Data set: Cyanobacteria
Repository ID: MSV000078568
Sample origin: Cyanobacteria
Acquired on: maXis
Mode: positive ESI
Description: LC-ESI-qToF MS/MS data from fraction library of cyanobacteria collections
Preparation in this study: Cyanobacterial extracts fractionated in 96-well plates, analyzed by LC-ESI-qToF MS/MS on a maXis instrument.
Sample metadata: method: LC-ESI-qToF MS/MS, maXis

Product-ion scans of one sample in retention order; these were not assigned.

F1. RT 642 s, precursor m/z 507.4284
122.096	100
155.179	105
240.266	100
258.287	121
259.282	117
289.139	114
296.318	105
306.885	105
317.953	126
339.351	133
370.744	112
371.160	183
380.275	124
381.195	100
437.236	328
438.239	102
439.127	105
440.152	131
441.295	999
441.342	235
442.298	625
444.485	97
475.284	114
499.366	124
504.393	114
504.514	131
505.310	157
505.341	354

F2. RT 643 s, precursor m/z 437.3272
168.010	510
177.116	500
184.888	330
203.166	468
214.261	500
216.923	414
219.085	414
244.016	404
252.879	457
279.168	521
282.954	372
300.959	361
301.213	393
315.149	680
320.864	414
327.148	531
331.100	457
336.163	436
352.915	372
368.957	999
371.161	393
371.246	383
372.173	457
399.005	372
434.201	500
435.239	340
435.304	468

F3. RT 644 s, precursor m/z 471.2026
116.054	301
118.044	199
129.985	290
130.988	224
135.002	214
172.115	999
173.125	224
200.955	331
268.034	290
270.022	229
275.106	204
283.179	199
286.032	250
289.245	296
315.156	219
337.928	229
339.983	204
393.378	209
405.827	204
406.124	214
428.282	229
428.350	204
429.281	199
431.171	199
447.903	199
468.803	199
469.290	719
469.381	387

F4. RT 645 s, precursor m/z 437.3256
107.961	526
121.091	607
150.022	594
171.060	553
188.236	567
218.915	567
242.285	634
244.299	594
252.870	999
278.139	526
281.120	580
308.950	540
339.206	513
362.137	769
371.171	594
372.161	540
375.326	648
377.341	634
394.389	526
435.272	944
435.483	486

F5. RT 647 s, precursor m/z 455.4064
171.008	597
175.013	584
184.886	451
190.015	536
200.172	560
240.280	548
255.977	597
292.775	548
300.964	500
301.967	475
309.853	500
320.781	633
320.860	852
329.182	560
361.067	487
371.161	999
385.173	487
389.862	633
397.351	426
413.209	524
413.263	901
414.212	500
416.195	439
435.713	463
453.162	877
453.227	865
453.290	926
453.797	584

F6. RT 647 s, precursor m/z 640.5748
226.951	999
243.169	280
243.936	231
265.954	253
272.200	319
277.171	236
283.266	324
284.264	258
299.121	236
311.298	741
312.303	489
335.165	242
369.150	324
371.171	258
434.895	242
443.285	280
504.933	247
508.934	274
568.392	253
570.320	324
570.456	236
579.432	264
591.303	258
638.320	313
638.461	439
638.611	390
638.785	269
638.972	335

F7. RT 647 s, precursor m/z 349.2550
129.986	583
166.159	571
230.146	648
231.079	687
303.973	519
331.279	558
346.227	545
347.157	843
347.166	389
347.189	999

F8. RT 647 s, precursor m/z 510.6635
135.001	95
157.096	95
180.090	141
215.201	99
242.115	113
254.281	157
255.039	95
271.234	99
282.319	116
288.985	99
303.068	106
422.486	111
441.295	999
442.302	150
443.305	99
463.822	102
465.263	104
469.320	102
473.106	106
476.298	113
492.559	123
507.323	245
507.436	120
507.804	354
508.327	215
508.472	118
508.539	493
508.582	127

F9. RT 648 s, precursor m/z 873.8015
158.967	98
165.017	114
191.141	112
197.151	94
226.951	551
243.942	174
270.985	92
306.901	118
315.151	134
336.920	124
362.930	218
414.010	108
430.913	110
441.296	999
442.299	358
453.306	124
455.311	979
456.281	138
456.316	400
457.272	270
459.280	124
498.360	108
532.098	90
555.445	114
566.901	158
608.978	102
733.532	98
809.503	90

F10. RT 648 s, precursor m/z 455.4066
133.085	661
173.094	745
175.011	619
175.039	731
226.255	647
310.025	520
317.128	633
317.915	619
318.998	633
330.190	661
331.188	661
339.313	563
371.166	957
385.177	520
404.194	549
413.269	520
415.185	731
420.264	591
422.228	619
427.412	591
439.346	717
452.793	703
453.215	999
453.260	520
453.480	520
453.509	675
453.751	675
453.780	773

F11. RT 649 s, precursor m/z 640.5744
103.036	168
135.117	172
215.032	176
226.951	310
227.950	165
230.922	172
283.263	999
350.803	260
359.971	199
362.918	306
372.172	157
432.839	199
441.308	168
451.245	214
487.009	168
504.935	161
509.136	157
603.378	207
604.483	161
608.334	210
611.912	176
636.454	161
637.961	191
638.424	168
638.480	176
638.603	233
638.811	214
640.584	394

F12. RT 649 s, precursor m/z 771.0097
158.961	196
226.950	999
242.930	114
245.857	93
291.969	95
294.940	121
300.966	82
337.099	78
353.305	142
362.923	522
430.918	248
431.929	91
441.303	86
498.900	201
532.892	89
537.927	80
566.766	82
566.889	127
567.899	86
614.475	86
634.773	95
634.870	343
645.122	91
702.868	244
736.953	80
768.317	88
768.587	181
769.448	104

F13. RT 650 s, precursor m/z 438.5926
119.086	417
158.957	456
212.942	349
215.090	359
227.950	359
233.989	427
300.896	388
300.979	349
306.893	427
315.157	398
334.197	553
362.940	398
371.162	999
394.893	466
406.738	407
435.239	533
436.207	495
436.281	553

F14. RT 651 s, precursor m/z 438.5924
167.004	543
172.111	518
187.001	506
217.052	666
226.948	506
232.980	568
243.284	518
245.056	592
251.051	506
265.772	543
279.158	568
282.975	568
287.107	592
291.887	543
292.898	592
297.112	530
300.966	802
301.134	543
315.154	666
320.963	777
321.227	604
329.178	604
363.369	518
369.211	543
371.201	814
395.232	568
399.185	604
436.238	999

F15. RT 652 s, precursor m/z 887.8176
158.962	74
191.102	87
196.099	71
226.951	337
242.929	72
315.163	76
336.839	72
362.926	103
430.916	106
441.297	116
447.937	74
454.500	127
455.311	999
456.313	256
457.276	74
457.320	147
458.327	77
465.220	108
471.286	103
473.133	82
510.564	72
548.000	92
640.829	81
686.917	76
711.378	71
815.521	90
816.521	93
820.985	72

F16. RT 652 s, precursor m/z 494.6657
116.048	67
158.964	91
226.951	291
227.959	67
244.063	86
255.290	74
288.934	91
293.988	75
343.117	69
352.120	94
356.014	75
357.149	67
357.273	69
359.103	72
359.163	84
362.922	98
426.278	69
427.277	69
428.157	86
440.276	72
451.807	86
455.127	158
455.311	999
456.310	295
463.355	70
477.384	81
491.300	69
492.809	69

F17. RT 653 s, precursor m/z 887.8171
150.125	45
158.962	74
226.950	222
239.106	50
241.157	55
242.921	52
287.232	47
315.158	50
362.926	79
446.003	46
453.177	45
454.497	79
455.311	999
456.317	200
457.287	49
457.323	91
458.277	83
466.527	50
469.291	59
471.278	76
472.296	66
519.878	48
524.826	48
547.264	52
557.346	54
605.854	47
712.385	74
824.856	51

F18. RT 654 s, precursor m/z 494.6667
47.949	59
97.097	60
109.103	71
133.984	58
158.964	232
226.949	347
243.942	50
254.039	52
271.283	50
291.891	53
352.117	63
362.929	154
407.200	59
409.154	66
423.256	58
428.348	56
429.184	63
430.908	69
455.134	55
455.313	999
456.315	407
456.365	88
457.315	58
469.884	52
478.524	71
491.248	60
491.802	75
492.560	62

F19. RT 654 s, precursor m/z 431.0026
90.974	76
149.023	133
158.965	191
167.033	57
218.916	65
226.950	999
227.021	77
227.095	85
227.951	63
228.955	96
275.160	87
292.861	65
293.173	55
294.937	82
310.278	63
311.291	76
313.247	76
365.269	63
415.251	77
428.319	58
429.187	57
429.285	119
429.323	101

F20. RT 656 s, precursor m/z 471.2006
105.930	185
111.038	207
116.054	388
125.110	169
128.146	236
129.986	185
133.984	240
138.127	164
158.965	160
172.115	999
173.118	362
184.883	207
218.071	240
220.068	164
268.036	160
288.034	194
318.789	211
398.988	160
404.343	228
405.140	160
429.297	223
431.359	202
449.060	181
451.369	169
468.240	177
468.301	198
469.283	278
469.380	573

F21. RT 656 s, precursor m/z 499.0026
158.962	134
171.011	58
172.116	61
217.100	62
226.950	810
227.955	90
294.936	58
295.038	60
298.878	65
311.127	75
315.158	49
355.100	53
362.922	134
393.155	75
395.150	48
431.922	59
432.211	52
433.366	62
441.304	85
454.800	52
455.311	999
456.318	303
457.325	116
495.841	58
496.332	100
497.254	101
497.328	56
497.376	106

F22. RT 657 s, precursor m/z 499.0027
153.898	83
158.963	417
184.888	67
204.096	67
226.952	959
231.101	67
292.956	67
294.937	77
301.211	64
329.836	77
353.111	77
362.928	187
373.060	85
395.719	75
436.511	81
442.313	72
443.297	109
455.312	999
456.317	268
456.841	73
457.125	145
457.314	163
464.522	78
496.331	112
496.548	209
496.825	147
497.305	109
497.378	163

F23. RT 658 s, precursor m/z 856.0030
226.951	308
242.924	93
243.941	121
261.071	109
283.970	83
284.273	95
302.947	77
364.072	77
427.283	93
430.914	131
438.297	86
438.500	538
441.297	999
442.300	341
443.312	100
447.902	122
455.304	100
537.912	131
692.861	86
711.398	91
719.855	136
738.863	84
787.848	150
824.349	79
852.649	86
853.595	138
853.675	155
854.182	98

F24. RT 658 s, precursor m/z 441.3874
214.257	42
315.151	41
371.159	45
438.503	999
439.507	491

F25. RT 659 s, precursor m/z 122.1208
82.098	209
95.069	143
103.956	220
105.957	172
106.065	875
107.072	999
108.074	275
120.078	146

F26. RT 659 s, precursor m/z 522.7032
107.965	139
129.993	176
158.960	153
218.913	159
232.977	166
243.257	173
254.887	136
270.310	252
320.862	272
322.885	139
383.318	169
386.185	146
386.985	139
417.269	186
444.350	176
455.308	999
456.317	299
457.320	176
465.560	139
466.811	159
473.403	149
475.791	153
507.451	136
519.829	139
520.310	149
520.383	166
520.560	212
520.823	166

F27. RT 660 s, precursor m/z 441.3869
103.983	45
214.254	55
275.108	41
302.958	68
306.894	41
315.160	51
371.164	66
373.298	46
436.665	48
438.238	48
438.437	53
438.503	999
438.780	90
439.246	77
439.371	43
439.506	813

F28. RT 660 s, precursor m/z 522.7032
108.076	89
126.091	102
182.897	100
184.888	169
215.105	87
241.277	93
255.154	83
270.315	96
271.312	96
320.871	89
368.142	80
385.198	126
387.991	78
388.861	85
439.168	113
451.973	109
455.312	999
456.313	167
485.795	217
503.312	128
505.318	85
506.241	87
520.318	96
520.436	83
520.550	80
520.591	171
520.821	113
521.198	87

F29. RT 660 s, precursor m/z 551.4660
123.102	428
161.016	362
186.086	419
243.940	362
254.286	561
256.277	533
273.211	647
289.175	523
298.337	381
313.335	390
336.085	390
357.153	438
376.091	504
377.756	371
426.698	362
434.974	495
466.243	381
469.212	438
481.257	638
482.285	447
493.544	381
494.561	438
497.570	381
501.466	381
508.275	381
537.022	390
548.849	999
549.473	961

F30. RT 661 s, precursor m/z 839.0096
132.993	88
158.966	83
159.973	83
226.951	999
227.958	86
265.962	112
294.936	120
331.171	77
362.926	105
372.165	80
410.028	77
417.317	75
430.914	281
431.020	83
438.505	155
455.308	94
498.901	107
566.890	235
609.440	200
634.873	204
651.852	93
702.856	163
703.878	105
730.072	75
763.786	78
770.847	164
771.508	118
772.491	75

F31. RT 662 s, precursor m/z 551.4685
122.096	758
130.158	471
150.089	505
239.121	494
246.107	505
248.190	563
265.956	540
268.299	609
274.135	494
282.313	448
298.912	471
315.091	517
327.167	459
347.217	528
350.942	517
427.285	551
464.527	666
465.263	436
467.889	482
481.259	999
482.272	459
504.241	505
518.333	551
519.456	471
535.542	505
548.471	563
549.384	941
549.578	540

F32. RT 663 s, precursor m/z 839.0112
158.964	255
168.084	109
184.174	100
226.949	999
226.999	86
265.960	137
270.966	86
297.177	88
320.853	88
357.074	92
362.924	153
372.134	117
396.353	92
420.779	92
427.220	109
437.193	100
455.311	86
465.217	109
498.894	183
566.884	328
567.879	157
616.925	98
634.873	207
634.909	90
643.346	102
702.861	155
770.477	94
770.858	225

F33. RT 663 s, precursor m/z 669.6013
150.126	277
151.127	282
158.966	434
218.107	293
226.951	999
227.969	293
234.901	342
249.937	293
257.036	250
283.261	597
284.267	478
294.928	375
296.218	386
311.295	673
320.853	271
362.925	277
379.921	282
411.254	266
430.911	413
469.932	250
496.337	271
533.209	271
590.042	288
601.553	364
667.002	489
667.403	831
667.620	266
668.077	261

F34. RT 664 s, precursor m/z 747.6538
469.278	53
653.319	81
683.444	57
693.348	88
709.380	999
710.385	330
711.381	320

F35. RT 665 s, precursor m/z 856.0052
150.130	115
158.963	124
226.950	353
243.944	107
249.113	133
274.950	122
285.212	118
311.936	122
362.920	155
376.037	104
430.908	124
438.500	406
439.505	144
441.297	999
442.295	202
447.905	140
455.315	102
498.908	142
566.901	104
583.878	233
610.890	102
615.369	104
718.764	107
719.850	184
853.177	142
853.317	111
853.582	115
854.165	171

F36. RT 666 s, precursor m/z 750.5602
226.951	50
469.272	45
655.301	44
693.346	59
695.339	52
709.379	999
710.381	383
711.378	445
711.453	44
712.378	254
713.382	53
747.500	163
748.504	82

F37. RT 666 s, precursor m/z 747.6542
158.963	52
226.951	49
469.278	80
519.295	44
654.314	48
693.351	47
709.378	999
710.381	355
711.378	289
712.381	50

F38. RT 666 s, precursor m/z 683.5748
150.132	486
158.961	551
159.115	345
181.023	374
226.948	999
232.901	345
251.130	383
265.967	374
266.981	486
269.265	439
297.088	383
348.371	495
373.283	374
374.263	383
379.909	364
399.289	607
419.237	411
430.904	420
447.934	355
529.252	364
569.304	364
613.358	355
614.367	355
615.260	364
615.477	383
663.455	402
680.949	439
681.430	486

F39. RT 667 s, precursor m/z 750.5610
134.999	59
226.953	66
362.925	57
471.104	49
653.326	55
683.437	71
693.343	48
694.343	74
709.381	999
710.382	560
711.380	643
712.381	264
713.389	81
747.503	40
748.497	73

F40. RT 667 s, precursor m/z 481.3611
117.961	220
148.048	164
150.128	232
189.100	241
224.053	211
243.936	371
265.971	181
275.247	215
277.102	198
279.099	181
290.187	185
297.198	241
308.223	159
311.937	220
312.081	297
313.088	151
315.158	177
340.358	155
343.088	181
343.261	172
413.120	185
441.298	999
442.124	190
442.300	418
443.306	306
464.521	177
467.360	190
479.357	194

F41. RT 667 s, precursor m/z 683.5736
150.132	500
184.885	452
200.950	509
226.958	999
243.955	480
261.048	518
262.175	424
283.243	396
284.930	650
292.146	452
292.197	612
311.297	829
323.295	377
325.977	405
414.261	396
431.915	386
439.171	415
441.294	594
453.955	462
464.898	386
505.170	368
506.947	405
526.340	424
548.452	377
679.439	377
680.654	433
681.384	424
681.868	528

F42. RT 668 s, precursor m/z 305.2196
91.053	470
149.020	529
154.808	517
167.007	447
212.238	646
235.901	423
262.864	564
289.130	411
303.106	505
303.140	999
303.186	482

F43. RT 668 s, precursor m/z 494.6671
155.174	122
158.967	186
175.938	138
226.951	999
232.136	141
270.271	125
270.317	122
282.322	134
283.323	156
287.120	141
288.920	131
292.969	122
294.948	131
347.179	119
362.923	171
393.193	150
427.243	147
430.912	119
437.221	131
455.312	602
456.263	150
456.309	247
465.786	134
492.169	122
492.270	119
492.332	119
492.367	116
492.500	138

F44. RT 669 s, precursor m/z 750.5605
226.950	89
631.418	49
693.339	74
695.339	43
709.379	999
710.381	343
711.379	423
712.378	159
713.396	54
746.841	43
747.497	58

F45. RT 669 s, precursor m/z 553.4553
122.108	67
136.113	76
181.953	74
205.993	92
216.920	74
226.951	71
243.119	67
254.281	65
265.964	96
270.320	68
282.312	123
298.348	93
312.320	74
350.930	85
352.901	74
404.946	92
441.218	100
482.261	74
487.318	67
492.545	76
497.278	999
498.279	587
501.465	67
538.289	81
550.571	92
550.627	395
551.354	441
551.630	218

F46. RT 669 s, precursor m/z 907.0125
136.109	80
158.961	96
204.101	82
226.952	999
228.209	82
265.962	80
294.938	82
337.106	84
362.929	311
363.961	84
430.906	84
465.228	162
470.323	93
487.264	80
498.909	138
511.576	91
513.243	80
566.897	158
568.904	82
579.335	96
594.840	93
634.875	156
702.870	122
770.851	198
784.935	87
857.796	86
903.572	164
904.567	131

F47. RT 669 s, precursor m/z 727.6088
149.122	279
150.132	255
158.958	476
220.121	261
226.951	290
232.976	232
251.155	244
259.145	319
300.969	232
320.845	250
375.110	285
386.745	337
388.935	285
442.868	319
470.341	261
473.106	238
488.674	232
524.834	250
534.781	406
558.360	261
588.379	255
637.372	232
641.468	244
643.380	290
663.506	319
685.429	999
686.438	500
704.846	238

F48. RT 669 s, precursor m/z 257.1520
133.078	652
159.093	767
189.091	579
196.096	565
223.074	767
226.133	507
238.051	536
241.144	637
255.112	738
255.154	999

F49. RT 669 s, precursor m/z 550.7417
130.155	138
137.104	56
147.081	54
151.133	77
158.962	50
159.965	57
163.149	55
210.114	57
226.947	77
231.936	62
232.979	60
243.941	56
254.280	55
282.322	84
298.348	76
441.215	86
465.211	50
470.345	62
481.261	68
482.269	50
487.281	66
497.165	54
497.280	999
497.480	64
498.284	264
509.171	55
538.298	51
547.325	83

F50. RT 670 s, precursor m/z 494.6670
116.909	263
122.096	263
135.009	378
158.015	288
158.963	320
214.119	269
221.910	275
226.950	826
242.288	327
271.308	314
272.966	282
284.318	301
287.970	301
292.969	263
294.932	308
315.164	333
382.977	282
393.204	295
395.158	333
397.159	282
423.209	308
436.488	442
455.310	999
456.314	487
457.130	314
465.523	282
465.785	269
492.994	288

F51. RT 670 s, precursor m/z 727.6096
144.077	328
150.128	556
158.020	275
158.960	456
172.118	288
179.033	295
197.967	288
203.870	315
220.088	288
225.879	328
226.948	670
227.953	295
230.003	288
232.978	295
235.904	315
257.140	362
278.138	315
304.982	315
319.975	342
362.927	375
398.191	422
446.350	302
513.066	275
559.239	322
685.429	999
686.447	342
694.015	328
725.457	389
